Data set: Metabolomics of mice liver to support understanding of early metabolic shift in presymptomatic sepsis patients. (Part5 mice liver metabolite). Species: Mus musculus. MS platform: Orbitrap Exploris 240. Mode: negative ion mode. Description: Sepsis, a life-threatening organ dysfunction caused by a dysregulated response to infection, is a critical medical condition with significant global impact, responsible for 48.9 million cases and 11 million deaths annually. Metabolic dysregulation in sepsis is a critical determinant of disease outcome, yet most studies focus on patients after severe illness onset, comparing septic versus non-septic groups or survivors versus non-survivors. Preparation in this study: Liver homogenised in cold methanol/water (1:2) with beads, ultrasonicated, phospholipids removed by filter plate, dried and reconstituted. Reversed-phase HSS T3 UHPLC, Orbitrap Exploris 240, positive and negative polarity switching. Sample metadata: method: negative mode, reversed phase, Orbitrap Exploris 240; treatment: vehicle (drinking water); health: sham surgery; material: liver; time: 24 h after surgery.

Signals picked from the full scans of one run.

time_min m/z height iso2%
5.57 310.002 1.1e6 4
5.57 381.155 1.0e6 -
5.57 593.147 8.9e5 -
5.57 299.973 8.9e5 30
5.57 459.171 7.8e5 -
5.57 265.004 5.3e5 -
5.57 289.945 5.0e5 70
5.57 408.174 5.0e5 -
5.57 384.078 4.9e5 -
5.57 345.178 4.9e5 -
5.57 547.142 4.5e5 -
5.57 542.061 3.9e5 -
5.57 418.039 3.7e5 -
5.57 445.120 3.5e5 -
5.57 383.152 3.5e5 -
5.58 247.112 1.3e6 -
5.58 511.109 3.5e5 -
5.59 145.931 1.4e6 -
5.59 392.035 3.5e5 -
5.61 286.177 9.2e5 -
5.61 162.839 6.5e5 -
5.61 160.842 6.5e5 -
5.61 89.024 4.3e5 -
5.63 304.097 1.2e6 -
5.65 293.114 1.1e6 -
5.67 279.135 7.8e5 -
5.67 89.024 4.3e5 -
5.68 217.119 2.0e6 -
5.70 89.024 4.1e5 -
5.72 215.869 6.6e5 -
5.72 125.873 6.1e5 60
5.73 225.897 9.3e5 33
5.73 135.902 8.6e5 33
5.73 217.866 4.2e5 19
5.74 244.130 1.2e6 -
5.75 206.973 8.8e5 -
5.77 279.135 4.0e5 -
5.78 258.146 1.0e6 -
5.79 218.103 7.6e6 1
5.79 332.096 2.4e6 2
5.79 235.109 1.4e6 -
5.79 306.992 1.1e6 -
5.79 437.214 1.0e6 -
5.79 271.015 6.1e5 -
5.79 308.000 5.2e5 36
5.79 343.976 4.7e5 -
5.79 342.968 4.6e5 -
5.79 490.126 4.3e5 -
5.79 88.040 3.9e5 -
5.79 308.989 3.6e5 -
5.81 382.101 3.8e5 -
5.84 187.109 8.5e5 -
5.85 221.093 9.2e5 -
5.86 201.124 4.6e6 -
5.86 346.047 8.3e5 -
5.86 336.018 6.7e5 26
5.86 325.989 4.3e5 -
5.88 231.135 3.2e6 -
5.88 320.023 3.8e5 -
5.88 330.052 3.6e5 -
5.94 172.991 7.2e5 -
5.94 374.172 3.4e5 -
5.95 229.156 2.6e6 -
5.95 374.078 4.2e5 -
5.96 538.165 3.7e5 -
5.98 259.130 3.0e6 1
6.02 245.114 2.0e6 -
6.02 227.104 1.8e6 -
6.02 89.024 4.4e5 -
6.03 300.193 4.2e5 -
6.03 843.495 3.7e5 -
6.05 233.096 2.6e6 4
6.06 251.104 1.4e6 -
6.06 293.151 8.2e5 -
6.08 278.115 1.3e6 -
6.11 330.204 6.9e5 -
6.11 292.130 3.5e5 -
6.13 261.128 1.6e6 4
6.13 686.909 1.2e6 -
6.13 394.198 1.2e6 -
6.15 68.996 1.5e6 -
6.15 203.082 4.3e5 -
6.16 229.156 3.7e6 -
6.16 293.151 1.3e6 -
6.16 374.078 4.4e5 -
6.18 190.054 3.1e6 4
6.18 89.024 4.2e5 -
6.20 235.109 2.4e6 -
6.20 265.119 2.4e6 -
6.20 380.031 5.2e5 -
6.20 370.002 3.5e5 32
6.22 454.267 4.6e5 -
6.25 293.114 1.5e6 -
6.25 261.128 9.4e5 -
6.27 432.106 4.9e5 -
6.28 279.099 5.2e5 -
6.28 261.088 3.6e5 -
6.30 416.165 5.9e5 -
6.32 229.156 1.7e7 1
6.32 112.986 4.6e6 -
6.32 374.078 2.6e6 -
6.32 459.319 2.3e6 -
6.32 364.049 1.4e6 30
6.32 558.236 1.1e6 -
6.32 548.208 7.3e5 27
6.32 366.215 4.5e5 -
6.32 89.024 4.4e5 -
6.32 329.081 4.3e5 -
6.32 354.021 3.7e5 -
6.32 319.052 3.5e5 25
6.33 293.151 4.0e5 -
6.33 407.194 3.5e5 -
6.35 676.325 3.8e5 -
6.36 582.326 4.6e5 -
6.37 263.140 7.1e5 -
6.40 136.910 3.5e5 -
6.41 89.024 4.3e5 -
6.42 304.130 6.4e5 -
6.42 261.128 5.2e5 -
6.42 391.116 4.8e5 -
6.44 178.051 7.1e5 -
6.45 293.151 1.5e6 -
6.45 232.119 1.3e6 -
6.45 146.082 6.0e5 -
6.46 330.204 1.9e6 -
6.46 444.197 6.8e5 -
6.48 243.171 2.2e6 -
6.49 582.276 7.0e5 6
6.49 396.022 4.9e5 -
6.51 261.128 5.2e6 4
6.51 760.401 1.1e6 -
6.51 406.050 8.9e5 -
6.51 523.264 6.9e5 -
6.51 375.121 5.0e5 -
6.52 525.276 7.1e5 -
6.52 626.389 5.5e5 -
6.52 614.316 3.4e5 -
6.53 263.140 6.7e6 1
6.53 230.997 2.1e6 5
6.53 408.063 1.1e6 -
6.53 527.288 6.7e5 -
6.53 398.034 5.1e5 33
6.53 89.024 4.6e5 -
6.54 295.112 7.7e5 -
6.57 302.151 5.6e5 -
6.57 710.335 3.8e5 -
6.58 327.135 8.3e5 -
6.59 243.171 1.1e7 1
6.59 487.351 2.3e6 -
6.59 388.094 1.7e6 3
6.59 378.065 8.3e5 30
6.59 89.024 4.9e5 -
6.59 586.268 4.4e5 -
6.60 300.193 6.2e5 -
6.60 366.146 5.8e5 -
6.60 634.333 4.6e5 -
6.62 399.273 4.4e5 -
6.63 493.315 6.9e5 -
6.65 334.123 4.2e5 -
6.66 316.188 4.8e5 -
6.68 243.171 2.1e7 1
6.68 487.351 5.2e6 5
6.68 388.094 2.8e6 3
6.68 378.065 1.2e6 32
6.68 586.268 9.4e5 -
6.68 357.164 6.1e5 -
6.68 576.239 6.0e5 -
6.68 885.488 3.9e5 -
6.68 343.096 3.9e5 -
6.68 311.159 3.5e5 -
6.69 112.986 5.1e6 -
6.69 68.996 1.6e6 -
6.69 574.383 8.9e5 -
6.69 261.125 8.6e5 -
6.69 602.360 6.4e5 -
6.69 358.198 3.8e5 -
6.69 759.405 3.5e5 -
6.70 330.204 2.4e6 -
6.70 358.181 2.0e6 5
6.70 295.112 8.5e5 -
6.70 444.197 8.4e5 -
6.70 472.174 3.7e5 -
6.71 273.146 4.9e5 -
6.74 316.167 4.0e5 -
6.75 259.130 6.5e5 -
6.75 718.363 4.4e5 -
6.76 243.135 1.3e6 -
6.76 521.299 4.4e5 -
6.76 100.934 3.7e5 -
6.77 277.156 6.3e6 -
6.77 422.078 8.2e5 -
6.77 555.319 7.9e5 -
6.77 412.050 3.6e5 -
6.79 547.206 6.2e5 -
6.79 469.190 3.5e5 -
6.80 442.217 1.0e6 3
6.80 513.255 1.0e6 -
6.80 435.239 5.2e5 31
6.80 445.267 3.4e5 -
6.81 328.224 2.5e6 -
